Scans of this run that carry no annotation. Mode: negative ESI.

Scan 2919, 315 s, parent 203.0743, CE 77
mz	Relative intensity
46.5435	21
47.1184	19
58.8835	21
59.0139	100
61.9885	26
62.4825	21
92.6972	26
122.2686	25
124.9220	21
191.5319	25

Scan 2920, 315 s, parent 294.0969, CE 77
mz	Relative intensity
59.0139	9
88.0404	2
135.1042	5
136.1075	100
221.1523	2
222.1584	2
237.1094	2
250.0705	3
252.0863	4
294.0968	29

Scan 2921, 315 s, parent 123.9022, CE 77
mz	Relative intensity
41.9985	1
61.9883	1
79.9574	1
94.0299	1
123.9022	100

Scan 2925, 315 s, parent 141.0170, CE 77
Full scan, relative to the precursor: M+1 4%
mz	Relative intensity
59.0139	100
141.0170	1

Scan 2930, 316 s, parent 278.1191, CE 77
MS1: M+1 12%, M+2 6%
mz	Relative intensity
59.0139	12
61.9884	4
88.0406	2
135.1044	1
136.1076	100
146.0827	1
218.1034	2
234.0934	2
236.1087	9
278.1193	24

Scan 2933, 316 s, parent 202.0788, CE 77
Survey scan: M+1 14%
mz	Relative intensity
59.0139	100
61.0182	3
61.9884	16
74.0248	3
114.9364	5
116.0507	4
159.0335	5
160.9769	3
161.0128	2
174.9930	3

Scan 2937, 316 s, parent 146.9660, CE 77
mz	Relative intensity
45.9935	3
61.9884	100
146.9662	1

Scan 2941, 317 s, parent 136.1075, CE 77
mz	Relative intensity
136.1076	100

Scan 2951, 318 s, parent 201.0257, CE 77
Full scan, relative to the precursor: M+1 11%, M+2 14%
mz	Relative intensity
59.0139	100
61.9883	1
157.0357	6
159.0148	3
201.0256	12

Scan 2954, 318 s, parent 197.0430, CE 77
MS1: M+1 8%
mz	Relative intensity
45.9935	3
61.9884	100
65.0147	2
76.9703	6
89.9385	1
126.0562	2
134.0472	2
143.1146	1
154.9477	2
178.9839	10

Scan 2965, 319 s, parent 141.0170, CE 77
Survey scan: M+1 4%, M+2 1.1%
mz	Relative intensity
59.0139	100
97.0659	3
141.0170	1

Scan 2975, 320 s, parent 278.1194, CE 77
mz	Relative intensity
59.0139	14
61.9884	17
64.8871	1
69.9745	1
136.1076	100
233.2096	1
234.0935	2
236.1091	10
278.1194	22

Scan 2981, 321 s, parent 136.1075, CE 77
mz	Relative intensity
136.1076	100

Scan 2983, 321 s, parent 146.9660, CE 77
mz	Relative intensity
45.9935	4
46.9961	4
61.9884	100
146.9661	1

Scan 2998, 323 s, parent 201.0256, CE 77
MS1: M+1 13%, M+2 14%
mz	Relative intensity
59.0139	100
157.0357	6
159.0146	2
201.0256	13

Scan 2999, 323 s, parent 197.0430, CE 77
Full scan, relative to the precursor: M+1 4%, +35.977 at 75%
mz	Relative intensity
61.9884	100
76.9702	4
118.0479	2
126.0565	4
134.0479	2
178.9839	11
192.2305	2

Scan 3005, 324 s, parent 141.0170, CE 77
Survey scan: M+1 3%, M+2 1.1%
mz	Relative intensity
59.0139	100
97.0659	3
141.0169	1

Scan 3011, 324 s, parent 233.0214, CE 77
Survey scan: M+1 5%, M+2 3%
mz	Relative intensity
61.0682	2
61.9884	100
63.0755	2
83.9658	2
97.0660	19
134.0476	4
136.9263	2
141.0562	2
146.1418	2
154.9476	5

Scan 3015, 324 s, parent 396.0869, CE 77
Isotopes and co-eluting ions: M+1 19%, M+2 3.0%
mz	Relative intensity
61.9884	100

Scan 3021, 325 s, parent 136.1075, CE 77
mz	Relative intensity
108.0456	1
136.1076	100

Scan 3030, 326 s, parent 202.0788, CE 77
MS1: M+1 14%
mz	Relative intensity
59.0139	100
60.0173	3
61.0181	3
61.9884	9
66.0100	1
91.8906	1
105.9687	2
159.0335	5
161.0123	2
174.9925	4

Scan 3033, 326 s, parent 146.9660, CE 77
mz	Relative intensity
45.9935	3
46.9961	3
61.9884	100
146.9663	1

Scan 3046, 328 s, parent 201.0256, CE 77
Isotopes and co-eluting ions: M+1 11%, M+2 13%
mz	Relative intensity
59.0139	100
157.0357	6
159.0149	2
201.0256	12

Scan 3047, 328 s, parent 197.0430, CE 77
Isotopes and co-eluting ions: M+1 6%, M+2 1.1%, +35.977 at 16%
mz	Relative intensity
45.9935	4
46.9604	2
59.0141	2
61.9884	100
63.0724	2
76.9702	4
96.9209	2
126.0561	4
157.9191	2
178.9838	11

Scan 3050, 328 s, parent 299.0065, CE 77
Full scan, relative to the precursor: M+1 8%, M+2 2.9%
mz	Relative intensity
59.0139	83
61.9885	8
90.9716	2
174.9926	26
190.9743	2
201.0257	6
217.0032	100
261.9065	2
292.0527	2

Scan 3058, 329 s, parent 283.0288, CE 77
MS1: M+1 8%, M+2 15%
mz	Relative intensity
58.9515	3
59.0138	100
61.9883	31
119.8828	3
128.9756	3
156.0561	3
157.0354	13
175.9518	3
201.0254	88
245.8689	3

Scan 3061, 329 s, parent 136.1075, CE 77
mz	Relative intensity
66.0098	2
108.0456	1
109.9422	1
136.1076	100

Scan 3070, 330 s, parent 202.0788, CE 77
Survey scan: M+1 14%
mz	Relative intensity
59.0139	100
60.0172	2
61.9884	11
87.9561	1
121.0887	6
129.9761	1
159.0334	6
160.9770	2
161.0125	4
174.9928	2

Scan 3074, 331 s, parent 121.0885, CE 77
mz	Relative intensity
49.1666	1
56.4668	1
61.9883	3
121.0886	100

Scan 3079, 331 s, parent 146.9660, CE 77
mz	Relative intensity
45.9934	4
46.9962	1
61.9884	100
146.9662	1

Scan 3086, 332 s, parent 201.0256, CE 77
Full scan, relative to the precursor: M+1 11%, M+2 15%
mz	Relative intensity
59.0138	100
157.0356	6
159.0147	2
201.0255	11

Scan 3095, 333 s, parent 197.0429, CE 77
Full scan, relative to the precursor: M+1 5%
mz	Relative intensity
61.9883	100
76.9702	6
87.0838	3
114.1035	4
124.0077	4
133.8892	3
151.0766	5
178.9837	11

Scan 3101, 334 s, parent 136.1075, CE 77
mz	Relative intensity
66.0098	2
108.0456	1
109.9421	1
136.1075	100

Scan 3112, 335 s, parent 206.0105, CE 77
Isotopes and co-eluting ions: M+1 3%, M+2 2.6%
mz	Relative intensity
79.9574	34
119.9760	2
124.0074	100

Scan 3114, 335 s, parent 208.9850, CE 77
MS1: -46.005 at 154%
mz	Relative intensity
61.9884	41
74.0899	8
79.9575	28
117.0538	8
121.0298	19
124.0075	100
187.1020	8

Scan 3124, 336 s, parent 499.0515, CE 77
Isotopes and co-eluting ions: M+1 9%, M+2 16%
mz	Relative intensity
79.9574	41
124.0074	100
249.0221	9

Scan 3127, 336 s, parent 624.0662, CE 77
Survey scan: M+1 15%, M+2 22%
mz	Relative intensity
79.9574	46
124.0074	100
249.0221	33

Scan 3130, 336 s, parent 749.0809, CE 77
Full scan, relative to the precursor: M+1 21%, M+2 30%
mz	Relative intensity
79.9574	53
124.0074	100
249.0221	58

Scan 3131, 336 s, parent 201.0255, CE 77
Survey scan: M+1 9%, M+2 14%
mz	Relative intensity
59.0139	100
117.0046	1
157.0358	6
159.0152	1
201.0254	13

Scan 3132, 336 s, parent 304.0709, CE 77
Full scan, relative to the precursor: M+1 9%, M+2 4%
mz	Relative intensity
70.8911	3
79.9574	39
81.9532	29
81.9615	4
124.0074	100
125.0112	5
126.0033	94
137.0725	3
229.1216	4
229.1345	22

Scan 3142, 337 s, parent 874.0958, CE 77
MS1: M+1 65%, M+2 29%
mz	Relative intensity
124.0075	100
249.0221	58
374.0363	3
499.0514	5
624.0663	1

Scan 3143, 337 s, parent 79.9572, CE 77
mz	Relative intensity
79.9574	100

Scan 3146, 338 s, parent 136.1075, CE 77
mz	Relative intensity
66.0098	2
75.0088	2
76.0121	2
79.9574	1
108.0457	2
109.9421	2
136.1076	100

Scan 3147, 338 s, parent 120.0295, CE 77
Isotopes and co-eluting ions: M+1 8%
mz	Relative intensity
45.0257	2
57.0257	7
58.0290	8
59.0139	3
60.0173	3
72.0173	2
75.0362	100
76.0396	99
79.9574	66
120.0295	13

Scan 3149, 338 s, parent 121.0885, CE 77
mz	Relative intensity
76.0396	1
121.0886	100

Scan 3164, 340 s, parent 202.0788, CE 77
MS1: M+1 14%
mz	Relative intensity
59.0139	16
108.0536	1
114.9364	3
121.0886	100

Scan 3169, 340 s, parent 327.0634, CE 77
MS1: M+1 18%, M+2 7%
mz	Relative intensity
79.9574	34
121.0888	2
124.0075	100
180.0666	2

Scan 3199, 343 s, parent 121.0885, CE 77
mz	Relative intensity
76.0396	2
121.0886	100

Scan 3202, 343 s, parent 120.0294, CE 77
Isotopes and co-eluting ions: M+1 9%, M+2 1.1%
mz	Relative intensity
45.0257	2
57.0257	6
58.0291	6
59.0139	2
60.0173	2
72.0173	1
75.0363	92
76.0396	100
79.9574	1
120.0295	14

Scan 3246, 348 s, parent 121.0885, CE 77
mz	Relative intensity
76.0396	2
121.0885	100

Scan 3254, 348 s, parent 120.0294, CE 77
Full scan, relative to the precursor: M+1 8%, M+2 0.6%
mz	Relative intensity
45.0257	3
57.0257	7
58.0290	8
61.9884	6
74.0239	1
75.0363	98
76.0396	100
79.9573	2
120.0295	13

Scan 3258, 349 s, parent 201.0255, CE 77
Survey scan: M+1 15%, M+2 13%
mz	Relative intensity
59.0139	100
117.0044	2
157.0357	6
159.0148	2
201.0256	13

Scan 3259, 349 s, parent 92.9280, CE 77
mz	Relative intensity
53.2248	84
53.2687	99
78.1882	100

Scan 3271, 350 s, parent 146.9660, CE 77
mz	Relative intensity
45.9934	3
61.9883	100
146.9660	2

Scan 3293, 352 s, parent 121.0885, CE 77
mz	Relative intensity
76.0396	2
121.0885	100

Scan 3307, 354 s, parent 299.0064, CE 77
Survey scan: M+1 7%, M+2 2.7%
mz	Relative intensity
53.0226	4
59.0138	100
61.9884	12
121.0886	9
174.9927	17
201.0257	35
217.0029	73

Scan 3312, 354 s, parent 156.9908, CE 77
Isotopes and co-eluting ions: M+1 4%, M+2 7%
mz	Relative intensity
59.0138	100

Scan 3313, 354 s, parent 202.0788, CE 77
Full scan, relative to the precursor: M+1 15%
mz	Relative intensity
50.9023	4
59.0138	100
66.0099	5
121.0886	19
159.0337	5
200.0173	4

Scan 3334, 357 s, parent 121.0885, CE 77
mz	Relative intensity
121.0141	1
121.0297	6
121.0886	100

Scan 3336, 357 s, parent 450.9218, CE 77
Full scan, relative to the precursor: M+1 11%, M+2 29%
mz	Relative intensity
59.0139	100
156.9909	50

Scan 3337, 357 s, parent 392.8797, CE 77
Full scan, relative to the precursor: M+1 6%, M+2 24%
mz	Relative intensity
59.0139	100
156.9909	19

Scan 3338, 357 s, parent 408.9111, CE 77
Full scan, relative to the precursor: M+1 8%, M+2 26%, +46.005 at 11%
mz	Relative intensity
59.0139	100
156.9909	37

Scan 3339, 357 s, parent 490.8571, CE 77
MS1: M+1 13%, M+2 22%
mz	Relative intensity
59.0139	100
141.0170	2
156.9909	40
196.9261	1
294.9029	6

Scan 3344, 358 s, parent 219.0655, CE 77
mz	Relative intensity
59.0139	6
121.0296	2
121.0886	100

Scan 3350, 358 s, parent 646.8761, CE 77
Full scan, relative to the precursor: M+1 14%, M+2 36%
mz	Relative intensity
156.9908	100
254.9683	2

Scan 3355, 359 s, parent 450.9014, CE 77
mz	Relative intensity
59.0139	100
61.0181	2
156.9909	41
158.9889	12

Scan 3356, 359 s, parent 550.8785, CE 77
mz	Relative intensity
59.0139	95
60.0172	1
61.0181	1
156.9909	100
157.9939	2
158.9888	19

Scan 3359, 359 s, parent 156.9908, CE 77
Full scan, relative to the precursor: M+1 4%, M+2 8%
mz	Relative intensity
59.0139	100

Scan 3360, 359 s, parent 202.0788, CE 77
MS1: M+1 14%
mz	Relative intensity
48.9399	6
59.0139	100
63.0342	5
121.0887	15

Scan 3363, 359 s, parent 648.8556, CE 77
mz	Relative intensity
132.9821	2
156.9908	100
157.9943	1
158.9888	13
254.9678	2
256.9383	2
294.9027	4

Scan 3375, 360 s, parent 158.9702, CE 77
mz	Relative intensity
59.0139	100
61.0181	6

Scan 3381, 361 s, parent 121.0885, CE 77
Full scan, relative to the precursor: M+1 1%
mz	Relative intensity
76.0396	1
121.0886	100

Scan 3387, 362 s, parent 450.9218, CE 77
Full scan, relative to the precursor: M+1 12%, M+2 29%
mz	Relative intensity
59.0138	100
61.0096	2
61.9885	4
89.8772	2
102.9885	2
103.9774	2
156.9907	29
180.9809	2
252.8927	3
447.4454	2

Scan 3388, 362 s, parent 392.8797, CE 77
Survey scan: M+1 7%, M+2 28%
mz	Relative intensity
59.0138	100
59.9851	1
141.0170	3
156.9908	18
236.8610	3
238.8598	4

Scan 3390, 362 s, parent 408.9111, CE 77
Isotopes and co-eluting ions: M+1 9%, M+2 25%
mz	Relative intensity
53.0762	3
59.0138	100
72.9932	3
89.0489	2
120.8778	3
121.1635	2
156.9909	36
285.0298	3

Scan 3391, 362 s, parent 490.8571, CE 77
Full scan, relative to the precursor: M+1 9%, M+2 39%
mz	Relative intensity
59.0138	100
59.9852	2
141.0168	6
156.9908	40
236.8610	10
238.8593	7
294.9036	5
308.8348	1
336.8385	2
382.7820	1

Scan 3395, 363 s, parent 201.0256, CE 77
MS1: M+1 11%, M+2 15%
mz	Relative intensity
59.0138	100
135.9451	2
157.0354	5
159.0152	2
201.0258	9

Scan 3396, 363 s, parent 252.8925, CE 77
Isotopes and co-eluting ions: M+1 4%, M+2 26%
mz	Relative intensity
59.0138	100
72.9930	2
78.0925	1
114.9805	1
129.8623	1
209.1544	1

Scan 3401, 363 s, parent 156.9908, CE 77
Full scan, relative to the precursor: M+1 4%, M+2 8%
mz	Relative intensity
59.0139	100

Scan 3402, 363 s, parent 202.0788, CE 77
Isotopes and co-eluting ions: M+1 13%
mz	Relative intensity
50.0519	4
59.0139	100
61.9885	8
71.0727	5
102.9051	7
121.0886	7
159.0341	6

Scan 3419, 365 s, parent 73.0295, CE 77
mz	Relative intensity
44.9982	11
73.0295	100

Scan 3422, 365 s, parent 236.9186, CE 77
mz	Relative intensity
59.0138	100
59.9853	17
72.9697	24
87.0089	4
95.9858	5
99.0065	6
99.9260	3
116.9284	10
130.9388	12
194.9819	3

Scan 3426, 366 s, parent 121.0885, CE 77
mz	Relative intensity
76.0397	2
121.0886	100

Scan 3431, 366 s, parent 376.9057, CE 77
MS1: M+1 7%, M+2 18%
mz	Relative intensity
59.0138	100
61.9423	2
99.0064	2
141.0169	44
156.9912	7
180.9524	3
214.1732	2
220.8874	3
263.0949	2
342.9981	2

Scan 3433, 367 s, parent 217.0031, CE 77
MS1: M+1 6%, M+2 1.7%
mz	Relative intensity
59.0138	100
90.9714	1
132.9822	2
174.9924	27
217.0032	22

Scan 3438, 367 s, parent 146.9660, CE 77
mz	Relative intensity
45.9935	2
61.9883	100
146.9661	1

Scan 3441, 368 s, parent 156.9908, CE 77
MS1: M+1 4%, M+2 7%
mz	Relative intensity
59.0138	100
112.9225	1

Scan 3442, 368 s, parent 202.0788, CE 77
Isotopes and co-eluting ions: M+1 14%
mz	Relative intensity
57.8971	4
59.0138	100
61.9125	4
61.9884	42
66.9129	4
72.0518	5

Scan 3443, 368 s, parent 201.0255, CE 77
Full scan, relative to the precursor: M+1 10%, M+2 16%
mz	Relative intensity
59.0138	100
135.9451	2
157.0355	7
159.0152	2
201.0254	12

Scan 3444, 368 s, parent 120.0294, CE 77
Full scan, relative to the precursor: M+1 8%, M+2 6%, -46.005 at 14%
mz	Relative intensity
57.0257	7
58.0291	6
61.9885	14
71.0564	4
75.0362	91
76.0395	100
79.9575	5
93.9043	4
110.9313	3
120.0296	15

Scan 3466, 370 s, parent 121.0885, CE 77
mz	Relative intensity
76.0396	2
93.0345	1
121.0885	100

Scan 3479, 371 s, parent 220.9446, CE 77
mz	Relative intensity
56.9958	7
59.0138	100
59.9853	12
69.0965	1
72.9699	2
73.0296	2
84.0063	1
99.0065	6
161.0457	3
178.9845	4

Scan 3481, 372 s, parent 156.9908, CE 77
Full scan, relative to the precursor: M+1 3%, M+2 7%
mz	Relative intensity
59.0139	100
112.9226	2

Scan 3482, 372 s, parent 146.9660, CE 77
mz	Relative intensity
45.9935	3
61.9884	100
146.9660	2

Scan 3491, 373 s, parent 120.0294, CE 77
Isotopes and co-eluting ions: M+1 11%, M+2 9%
mz	Relative intensity
40.9259	3
45.0258	3
57.0257	4
58.0291	6
61.9883	17
73.0994	3
75.0362	86
76.0396	100
115.9450	3
120.0295	16

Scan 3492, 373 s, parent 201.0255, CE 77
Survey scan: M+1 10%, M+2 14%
mz	Relative intensity
59.0139	100
157.0357	6
159.0152	2
201.0258	12

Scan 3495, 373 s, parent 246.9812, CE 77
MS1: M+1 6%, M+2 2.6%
mz	Relative intensity
59.0138	100
61.9884	2
115.1420	1
123.0314	3
141.0170	42
164.9781	2
165.0410	3
165.0531	2
176.1164	2
182.8851	2

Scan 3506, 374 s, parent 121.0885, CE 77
mz	Relative intensity
76.0396	2
93.0347	1
107.0492	1
121.0886	100

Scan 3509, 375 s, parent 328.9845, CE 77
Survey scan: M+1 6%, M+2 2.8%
mz	Relative intensity
59.0139	100
78.9592	2
141.0170	84
161.8329	1
164.9784	6
182.9892	3
188.9400	3
246.9813	36
274.1888	2

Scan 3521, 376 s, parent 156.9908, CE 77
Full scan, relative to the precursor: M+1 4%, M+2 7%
mz	Relative intensity
59.0139	100
112.9225	3

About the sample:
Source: Mus musculus
MS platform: Thermo orbitrap exploris 240
Preparation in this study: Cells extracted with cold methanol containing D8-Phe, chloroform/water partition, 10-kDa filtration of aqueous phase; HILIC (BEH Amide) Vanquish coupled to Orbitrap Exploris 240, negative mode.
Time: 2 h
Treatment: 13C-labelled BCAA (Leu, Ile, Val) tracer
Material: differentiated brown adipocytes
Genotype: control (empty vector)
This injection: Cell
Data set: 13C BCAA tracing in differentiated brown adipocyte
